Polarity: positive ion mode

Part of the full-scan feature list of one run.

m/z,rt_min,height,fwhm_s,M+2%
87.623,1.52,4.6e5,18,-
760.583,1.54,3.2e7,20,13
732.553,1.54,1.3e7,20,20
758.567,1.54,9.5e6,20,-
784.582,1.54,5.5e6,20,-
746.605,1.54,3.6e6,21,17
832.583,1.54,3.5e6,17,-
768.588,1.54,3.3e6,17,28
718.573,1.54,2.5e6,20,26
706.537,1.54,2.3e6,20,10
746.568,1.54,2.2e6,26,15
730.537,1.54,1.6e6,20,-
772.583,1.54,1.5e6,17,-
774.598,1.54,1.4e6,20,12
780.551,1.54,1.3e6,18,-
744.589,1.54,1.3e6,20,-
838.628,1.54,1.2e6,17,-
774.635,1.54,1.1e6,20,10
756.551,1.54,1.0e6,18,-
704.522,1.54,9.6e5,18,-
792.588,1.54,9.2e5,17,-
256.850,1.54,7.9e5,20,-
81.394,1.54,6.9e5,18,-
862.625,1.54,6.4e5,23,-
796.582,1.54,5.9e5,17,-
794.567,1.54,5.8e5,21,-
718.537,1.54,5.5e5,26,-
84.284,1.54,4.6e5,20,-
384.772,1.57,1.5e6,15,-
376.259,1.59,3.8e6,21,4
393.285,1.62,1.1e7,21,3
352.160,1.62,7.1e5,18,-
703.573,1.64,4.9e6,29,12
434.312,1.64,2.4e6,17,-
243.183,1.64,1.6e6,20,-
813.681,1.64,4.8e5,36,-
124.087,1.67,8.5e5,169,-
701.556,1.67,6.3e5,24,-
84.508,1.82,6.6e5,18,-
524.371,1.84,5.9e5,32,-
176.071,2.05,6.1e5,32,-
335.105,2.07,2.0e6,34,4
160.043,2.07,1.3e6,34,4
226.180,2.12,2.0e6,29,-
244.190,2.12,1.6e6,28,-
122.096,2.17,5.7e5,263,-
157.135,2.17,5.0e5,23,-
310.248,2.23,5.3e5,23,-
183.076,2.25,4.9e5,21,-
429.080,2.28,7.2e5,21,-
445.075,2.28,4.8e5,20,-
424.125,2.30,2.0e6,23,3
239.149,2.30,6.2e5,38,-
423.129,2.30,5.2e5,21,-
440.120,2.33,2.1e6,21,-
439.124,2.33,5.4e5,21,-
195.123,2.46,1.8e6,31,-
255.061,2.46,7.9e5,31,-
270.108,2.46,6.7e5,21,-
199.071,2.48,1.5e6,28,-
302.098,2.48,1.0e6,24,-
169.134,2.48,4.8e5,27,-
502.157,2.53,2.5e6,53,-
501.161,2.53,6.4e5,46,-
151.097,2.58,7.9e5,30,-
127.050,2.63,1.6e6,32,-
170.045,2.66,6.8e6,47,1
171.076,2.66,3.8e6,30,1
228.048,2.66,1.2e6,27,-
529.095,2.66,8.7e5,58,-
601.237,2.66,6.1e5,50,-
452.120,2.66,5.1e5,61,-
188.055,2.68,3.8e6,36,1
206.066,2.71,1.2e6,30,-
519.184,2.71,6.6e5,43,-
507.112,2.74,8.3e5,65,-
157.061,2.76,7.9e5,33,-
468.115,2.76,4.8e5,38,-
155.082,2.84,6.3e5,39,-
256.092,2.84,5.7e5,29,-
123.055,2.86,5.2e5,23,-
134.081,2.89,9.2e5,26,-
442.136,2.91,4.6e6,23,4
410.109,2.91,3.0e6,26,3
441.139,2.91,1.1e6,21,-
447.091,2.91,9.3e5,26,-
90.055,2.91,7.3e5,20,-
409.113,2.91,7.1e5,27,-
346.076,2.94,6.8e5,23,-
192.087,2.99,2.5e6,23,-
184.108,3.04,4.7e5,21,-
234.097,3.04,4.6e5,35,-
475.086,3.06,1.8e6,112,-
144.982,3.06,1.4e6,45,35
288.119,3.17,5.1e6,27,2
430.098,3.17,1.3e6,14,-
381.130,3.17,9.8e5,14,-
346.093,3.17,6.7e5,12,-
429.102,3.17,6.3e5,12,-
326.125,3.19,2.2e7,14,2
